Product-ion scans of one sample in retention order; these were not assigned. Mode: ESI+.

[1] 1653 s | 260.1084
mz: [134.060, 135.064, 148.076, 260.109]
intensity: [43, 2, 4, 100]

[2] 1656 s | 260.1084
mz: [134.060, 135.064, 148.076, 260.109]
intensity: [41, 2, 5, 100]

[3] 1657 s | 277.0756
mz: [57.071, 159.092, 165.055, 169.076, 170.084, 185.108, 186.111, 193.123, 221.118, 222.121]
intensity: [15, 8, 24, 8, 23, 96, 7, 12, 100, 7]

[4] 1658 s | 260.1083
mz: [134.060, 135.064, 148.076, 260.109]
intensity: [44, 2, 5, 100]

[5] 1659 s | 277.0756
mz: [57.071, 159.092, 165.055, 169.076, 170.084, 185.108, 186.111, 193.123, 221.118, 222.121]
intensity: [14, 8, 26, 8, 23, 97, 7, 12, 100, 6]

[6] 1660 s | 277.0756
mz: [57.071, 157.076, 159.092, 165.055, 169.076, 170.084, 185.108, 186.111, 193.123, 221.118]
intensity: [10, 6, 8, 19, 8, 23, 100, 7, 8, 73]

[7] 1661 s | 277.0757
mz: [57.071, 158.097, 159.092, 165.055, 169.076, 170.084, 185.108, 186.111, 193.123, 221.118]
intensity: [11, 6, 9, 21, 9, 24, 100, 8, 8, 79]

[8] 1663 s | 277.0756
mz: [57.071, 157.077, 159.092, 165.055, 169.076, 170.084, 185.108, 186.111, 193.123, 221.118]
intensity: [11, 6, 10, 23, 11, 27, 100, 8, 9, 74]

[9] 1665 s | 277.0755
mz: [57.071, 157.076, 159.092, 165.055, 169.076, 170.084, 185.108, 186.111, 193.123, 221.118]
intensity: [8, 6, 9, 17, 10, 26, 100, 7, 8, 63]

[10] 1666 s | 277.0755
mz: [57.071, 137.060, 159.092, 165.055, 169.076, 170.084, 185.108, 186.111, 193.123, 221.118]
intensity: [12, 6, 10, 23, 9, 22, 100, 7, 9, 82]

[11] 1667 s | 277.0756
mz: [57.071, 159.092, 165.055, 169.076, 170.084, 185.108, 186.111, 193.123, 221.118, 222.121]
intensity: [13, 8, 23, 8, 24, 100, 7, 11, 94, 7]

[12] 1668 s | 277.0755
mz: [57.071, 148.076, 159.092, 165.055, 169.076, 170.084, 185.108, 186.111, 193.123, 221.118]
intensity: [14, 7, 8, 23, 11, 25, 100, 7, 10, 91]

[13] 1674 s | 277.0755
mz: [57.071, 158.097, 159.092, 165.055, 169.076, 170.084, 185.108, 186.111, 193.123, 221.118]
intensity: [12, 6, 8, 19, 9, 25, 100, 9, 8, 79]

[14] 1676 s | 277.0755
mz: [57.071, 158.097, 159.092, 165.055, 169.076, 170.084, 185.108, 186.111, 193.123, 221.118]
intensity: [9, 6, 9, 18, 10, 28, 100, 8, 7, 65]

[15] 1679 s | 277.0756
mz: [57.071, 157.077, 159.092, 165.055, 169.076, 170.084, 185.108, 186.111, 193.123, 221.118]
intensity: [9, 6, 8, 18, 10, 24, 100, 8, 7, 62]

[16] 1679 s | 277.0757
mz: [57.071, 157.077, 159.092, 165.055, 169.076, 170.084, 185.108, 186.111, 193.123, 221.118]
intensity: [10, 6, 8, 20, 10, 26, 100, 7, 8, 66]

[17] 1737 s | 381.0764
mz: [119.086, 121.089, 151.045, 152.053, 153.061, 154.064, 178.033, 184.025, 185.033, 195.035]
intensity: [5, 6, 6, 4, 63, 3, 3, 100, 11, 11]

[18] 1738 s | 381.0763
mz: [119.086, 121.089, 151.045, 152.053, 153.061, 154.064, 178.033, 184.025, 185.032, 195.035]
intensity: [5, 5, 5, 4, 65, 2, 3, 100, 9, 12]

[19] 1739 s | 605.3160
mz: [148.076, 162.092, 178.033, 181.020, 191.064, 196.043, 289.192, 311.086, 325.101, 327.117]
intensity: [81, 24, 100, 20, 13, 26, 25, 13, 54, 27]

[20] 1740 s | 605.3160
mz: [148.076, 162.092, 178.033, 181.020, 191.064, 196.043, 289.192, 311.086, 325.101, 327.117]
intensity: [74, 23, 100, 18, 14, 27, 23, 10, 51, 24]

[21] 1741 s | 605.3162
mz: [148.076, 162.092, 178.033, 181.020, 191.064, 196.043, 289.192, 311.086, 325.101, 327.117]
intensity: [75, 23, 100, 18, 14, 26, 24, 11, 53, 27]

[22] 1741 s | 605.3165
mz: [148.076, 162.092, 178.032, 181.019, 191.064, 196.043, 289.192, 311.086, 325.101, 327.117]
intensity: [80, 22, 100, 20, 14, 25, 23, 13, 53, 27]

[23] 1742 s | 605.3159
mz: [148.076, 162.092, 178.033, 181.020, 191.064, 196.043, 289.192, 311.086, 325.101, 327.117]
intensity: [75, 22, 100, 21, 13, 26, 23, 11, 54, 25]

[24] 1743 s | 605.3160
mz: [148.076, 162.092, 178.033, 181.020, 191.064, 196.043, 289.192, 325.101, 327.117, 440.237]
intensity: [77, 24, 100, 19, 13, 25, 20, 54, 24, 13]

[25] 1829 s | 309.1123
mz: [57.071, 88.022, 100.076, 109.102, 116.053, 119.994, 156.139, 172.116, 204.088, 293.176]
intensity: [100, 49, 10, 6, 24, 16, 25, 16, 13, 13]

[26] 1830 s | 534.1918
mz: [57.071, 59.991, 89.043, 116.053, 128.144, 148.077, 172.116, 178.033, 204.088, 236.060]
intensity: [45, 24, 7, 100, 4, 5, 78, 9, 29, 7]

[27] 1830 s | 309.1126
mz: [57.071, 88.022, 100.076, 109.101, 116.053, 119.994, 156.139, 172.116, 204.088, 293.176]
intensity: [100, 50, 9, 6, 21, 16, 28, 15, 13, 13]

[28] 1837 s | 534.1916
mz: [57.071, 59.991, 89.043, 116.053, 128.144, 148.076, 172.116, 178.032, 204.088, 236.060]
intensity: [46, 21, 6, 100, 4, 8, 85, 8, 29, 7]

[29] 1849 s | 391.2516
mz: [116.053, 149.024, 172.116, 197.012, 213.007, 214.986, 229.002, 247.013, 253.075, 269.070]
intensity: [13, 14, 13, 19, 32, 41, 100, 15, 17, 14]

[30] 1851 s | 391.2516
mz: [116.053, 149.024, 172.116, 197.012, 198.991, 213.007, 214.986, 229.002, 253.075, 269.070]
intensity: [13, 14, 13, 18, 11, 32, 40, 100, 18, 14]

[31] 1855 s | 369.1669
mz: [57.071, 59.991, 116.053, 117.057, 121.102, 123.081, 148.076, 172.116, 173.119, 202.069]
intensity: [44, 19, 100, 3, 3, 4, 4, 67, 3, 2]

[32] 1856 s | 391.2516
mz: [149.024, 197.012, 198.991, 213.007, 214.986, 229.002, 253.075, 267.091, 269.070, 285.064]
intensity: [11, 19, 11, 29, 43, 100, 19, 9, 12, 12]

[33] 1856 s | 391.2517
mz: [57.071, 149.024, 172.116, 197.012, 213.007, 214.986, 229.002, 253.075, 269.070, 285.065]
intensity: [13, 23, 11, 18, 31, 41, 100, 18, 14, 12]

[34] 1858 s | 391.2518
mz: [149.024, 197.012, 198.991, 210.991, 213.007, 214.986, 229.002, 253.074, 269.070, 285.064]
intensity: [11, 19, 13, 10, 31, 42, 100, 17, 13, 14]

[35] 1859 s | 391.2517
mz: [57.071, 149.024, 197.012, 198.992, 213.007, 214.986, 229.002, 253.075, 269.070, 285.064]
intensity: [11, 13, 19, 12, 29, 44, 100, 18, 13, 12]

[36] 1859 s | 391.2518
mz: [57.071, 149.024, 197.012, 198.991, 213.007, 214.986, 229.002, 253.075, 269.070, 285.064]
intensity: [13, 22, 18, 10, 30, 41, 100, 17, 12, 11]

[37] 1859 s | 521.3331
mz: [240.984, 254.963, 254.999, 256.979, 268.979, 270.995, 311.062, 325.078, 327.057, 381.141]
intensity: [58, 77, 59, 42, 29, 31, 100, 27, 23, 29]

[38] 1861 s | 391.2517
mz: [57.071, 149.024, 197.012, 198.991, 213.007, 214.986, 229.002, 253.075, 269.070, 285.065]
intensity: [10, 12, 21, 13, 30, 40, 100, 19, 14, 12]

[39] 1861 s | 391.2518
mz: [149.024, 197.012, 198.992, 210.992, 213.007, 214.986, 229.002, 253.075, 269.070, 285.065]
intensity: [10, 19, 12, 9, 31, 41, 100, 19, 13, 15]

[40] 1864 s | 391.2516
mz: [149.024, 197.012, 198.991, 213.007, 214.986, 229.002, 253.075, 267.090, 269.069, 285.065]
intensity: [12, 19, 11, 32, 41, 100, 18, 10, 12, 13]

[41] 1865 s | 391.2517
mz: [149.024, 197.012, 198.991, 213.007, 214.986, 229.002, 253.074, 267.090, 269.069, 285.065]
intensity: [11, 18, 12, 28, 42, 100, 18, 9, 14, 13]

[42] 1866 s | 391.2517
mz: [197.012, 198.991, 213.007, 214.986, 229.002, 247.012, 253.075, 267.090, 269.070, 285.065]
intensity: [17, 11, 30, 39, 100, 10, 19, 10, 13, 13]

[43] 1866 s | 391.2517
mz: [197.012, 198.991, 213.007, 214.986, 229.002, 247.012, 253.075, 267.090, 269.070, 285.065]
intensity: [18, 11, 33, 39, 100, 10, 19, 9, 13, 11]

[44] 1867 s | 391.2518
mz: [197.012, 198.991, 213.007, 214.986, 229.002, 247.013, 253.075, 267.090, 269.070, 285.064]
intensity: [18, 12, 27, 39, 100, 10, 18, 10, 11, 10]

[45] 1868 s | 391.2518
mz: [197.012, 198.991, 213.007, 214.986, 229.002, 247.012, 253.075, 267.090, 269.069, 285.065]
intensity: [19, 11, 33, 39, 100, 10, 18, 10, 14, 14]

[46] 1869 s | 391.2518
mz: [197.012, 198.991, 213.007, 214.986, 229.002, 247.013, 253.075, 267.090, 269.070, 285.065]
intensity: [18, 11, 29, 39, 100, 13, 20, 10, 14, 13]

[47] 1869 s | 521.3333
mz: [240.984, 254.963, 254.999, 256.979, 268.979, 270.994, 311.062, 325.078, 327.057, 381.141]
intensity: [58, 72, 57, 33, 32, 26, 100, 32, 20, 31]

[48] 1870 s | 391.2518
mz: [149.024, 197.012, 198.991, 213.007, 214.986, 229.002, 247.012, 253.075, 269.070, 285.064]
intensity: [11, 19, 12, 30, 40, 100, 12, 18, 14, 14]

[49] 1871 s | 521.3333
mz: [240.984, 254.963, 254.999, 256.978, 268.979, 270.994, 311.062, 325.078, 327.056, 381.140]
intensity: [66, 81, 66, 40, 32, 31, 100, 30, 21, 23]

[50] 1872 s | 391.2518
mz: [197.012, 198.991, 213.007, 214.986, 229.002, 247.012, 253.075, 267.091, 269.070, 285.065]
intensity: [19, 13, 31, 41, 100, 10, 20, 9, 16, 13]

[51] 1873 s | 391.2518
mz: [149.024, 197.012, 198.991, 213.007, 214.986, 229.002, 247.013, 253.075, 269.069, 285.064]
intensity: [9, 18, 10, 32, 39, 100, 11, 16, 12, 12]

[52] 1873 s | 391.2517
mz: [149.024, 197.012, 198.992, 213.007, 214.986, 229.002, 247.012, 253.075, 269.070, 285.064]
intensity: [10, 18, 12, 30, 41, 100, 11, 20, 13, 13]

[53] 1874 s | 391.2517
mz: [149.024, 197.012, 198.991, 213.007, 214.986, 229.002, 247.013, 253.075, 269.069, 285.064]
intensity: [10, 18, 11, 32, 42, 100, 11, 19, 13, 12]

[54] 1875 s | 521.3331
mz: [240.984, 254.963, 254.999, 256.979, 268.979, 270.994, 311.062, 325.078, 327.057, 381.141]
intensity: [51, 71, 51, 32, 31, 27, 100, 31, 21, 25]

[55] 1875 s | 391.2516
mz: [149.024, 197.012, 198.991, 213.007, 214.986, 229.002, 247.013, 253.075, 269.070, 285.065]
intensity: [11, 20, 11, 29, 39, 100, 11, 17, 14, 13]

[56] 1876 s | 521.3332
mz: [240.984, 254.963, 254.999, 256.979, 268.979, 270.995, 311.062, 325.078, 327.057, 381.141]
intensity: [58, 76, 53, 39, 30, 28, 100, 27, 22, 27]

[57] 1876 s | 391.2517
mz: [149.024, 197.012, 198.991, 213.007, 214.986, 229.002, 247.012, 253.075, 269.069, 285.065]
intensity: [10, 20, 11, 30, 40, 100, 10, 18, 13, 11]

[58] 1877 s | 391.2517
mz: [149.024, 197.012, 198.991, 213.007, 214.986, 229.002, 247.013, 253.075, 269.070, 285.064]
intensity: [10, 19, 12, 30, 39, 100, 10, 18, 13, 13]

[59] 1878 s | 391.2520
mz: [149.024, 197.012, 198.991, 213.007, 214.986, 229.002, 247.013, 253.075, 269.070, 285.065]
intensity: [13, 20, 12, 34, 39, 100, 13, 20, 16, 14]

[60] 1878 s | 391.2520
mz: [149.024, 197.012, 198.991, 213.007, 214.986, 229.002, 247.013, 253.075, 269.070, 285.064]
intensity: [11, 19, 11, 32, 39, 100, 14, 18, 15, 14]

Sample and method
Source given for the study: environmental samples
Material: fracking fluid
Method: hydroxyl derivatization
Data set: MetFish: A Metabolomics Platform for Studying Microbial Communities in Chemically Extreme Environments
